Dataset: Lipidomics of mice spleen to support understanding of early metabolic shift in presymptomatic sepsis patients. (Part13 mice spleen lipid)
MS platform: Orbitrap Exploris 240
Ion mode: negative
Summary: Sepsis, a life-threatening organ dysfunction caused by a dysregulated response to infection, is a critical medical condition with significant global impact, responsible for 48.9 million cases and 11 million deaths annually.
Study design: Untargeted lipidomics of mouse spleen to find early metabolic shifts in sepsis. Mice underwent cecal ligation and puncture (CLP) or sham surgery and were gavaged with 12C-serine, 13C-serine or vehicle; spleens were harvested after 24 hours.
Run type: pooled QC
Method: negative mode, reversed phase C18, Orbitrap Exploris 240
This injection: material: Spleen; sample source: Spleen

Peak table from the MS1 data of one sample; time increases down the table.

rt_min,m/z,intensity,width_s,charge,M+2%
2.25,1097.085,5.3e5,3,-,-
2.26,645.948,1.6e6,4,1,89
2.26,670.029,1.4e6,6,1,67
2.26,591.119,9.0e5,4,1,33
2.26,623.090,6.6e5,4,1,31
2.26,711.074,6.6e5,4,1,-
2.26,649.942,6.4e5,3,1,-
2.26,609.057,4.0e5,2,-,-
2.27,785.092,2.7e6,4,1,-
2.27,707.076,2.1e6,4,1,79
2.27,734.095,1.9e6,3,1,46
2.27,1112.125,3.8e5,5,1,86
2.27,599.058,3.6e5,4,1,43
2.29,787.066,3.2e6,3,1,58
2.29,805.993,2.7e6,5,1,81
2.29,816.021,1.2e6,4,1,49
2.29,700.020,6.1e5,4,1,54
2.29,539.112,4.8e5,5,1,-
2.29,681.096,4.8e5,4,-,-
2.29,1263.138,3.1e5,3,1,-
2.30,682.034,1.8e6,3,-,-
2.30,795.964,1.5e6,4,1,92
2.30,683.058,1.3e6,3,1,42
2.30,537.114,1.3e6,5,-,-
2.30,660.001,8.0e5,5,1,-
2.30,691.952,6.3e5,3,1,97
2.30,1128.152,6.0e5,3,1,86
2.30,600.109,5.1e5,3,1,51
2.30,701.981,4.4e5,3,-,-
2.30,493.069,4.2e5,4,-,-
2.30,682.095,3.4e5,3,-,-
2.30,683.921,3.3e5,3,-,-
2.30,684.031,3.1e5,3,-,-
2.31,661.975,1.8e6,4,1,107
2.31,573.090,9.6e5,4,1,71
2.31,665.973,7.2e5,3,1,-
2.31,210.950,4.4e5,6,-,-
2.31,256.955,4.0e5,8,-,-
2.33,600.004,1.4e6,7,-,-
2.35,549.089,1.4e6,6,1,-
2.35,446.085,1.3e6,9,-,-
2.35,201.071,1.3e6,5,-,-
2.35,544.038,1.2e6,5,-,-
2.36,524.111,2.1e6,6,1,-
2.36,608.986,1.1e6,6,-,-
2.36,227.495,1.0e6,5,-,-
2.37,947.194,1.8e6,5,1,-
2.37,203.074,1.7e6,6,-,-
2.37,1012.126,1.7e6,8,1,86
2.37,591.137,1.1e6,4,-,-
2.37,227.491,9.8e5,6,-,-
2.37,627.067,7.2e5,5,-,-
2.38,551.147,1.5e6,7,-,-
2.38,533.117,1.1e6,6,-,-
2.38,551.086,9.3e5,6,-,-
2.39,606.038,2.8e6,8,1,38
2.39,501.087,2.5e6,7,1,-
2.39,811.319,1.2e6,2,-,-
2.40,965.194,8.9e5,2,1,-
2.41,1022.155,1.5e6,6,1,88
2.41,1135.222,1.1e6,3,1,-
2.41,1134.222,7.4e5,3,-,-
2.43,390.077,2.9e6,7,-,-
2.43,785.093,2.6e6,5,1,-
2.43,391.073,2.0e6,8,1,-
2.43,731.067,9.5e5,3,1,-
2.43,447.082,5.1e5,4,-,-
2.43,1186.133,4.4e5,3,1,-
2.43,570.087,4.2e5,3,-,-
2.43,599.059,4.1e5,3,-,-
2.44,795.964,2.6e6,5,1,103
2.44,445.084,2.5e6,4,-,-
2.44,707.076,2.3e6,4,1,75
2.44,805.993,1.8e6,5,1,71
2.44,373.045,1.8e6,5,1,20
2.44,799.959,1.4e6,4,1,-
2.44,621.957,9.8e5,7,1,-
2.44,734.097,9.0e5,3,1,45
2.44,1069.161,6.7e5,3,1,-
2.44,1058.133,6.4e5,3,1,95
2.44,1068.159,5.1e5,3,-,-
2.44,656.067,4.9e5,4,-,-
2.44,299.026,4.7e5,4,-,-
2.44,1233.138,4.3e5,2,1,-
2.44,691.997,3.4e5,4,-,-
2.44,1052.168,3.2e5,3,-,-
2.44,637.143,3.0e5,4,-,-
2.45,642.015,2.9e6,5,1,47
2.45,631.986,2.7e6,5,1,94
2.45,787.064,2.4e6,5,1,66
2.45,595.096,1.4e6,5,1,30
2.45,652.045,1.1e6,4,1,-
2.45,571.111,5.9e5,3,-,-
2.45,683.057,4.9e5,5,-,-
2.45,415.092,3.9e5,3,-,-
2.46,680.057,1.5e6,5,1,35
2.46,623.954,1.1e6,5,1,48
2.46,635.981,8.8e5,5,1,-
2.46,1087.145,4.6e5,3,-,-
2.46,1096.175,3.7e5,3,1,98
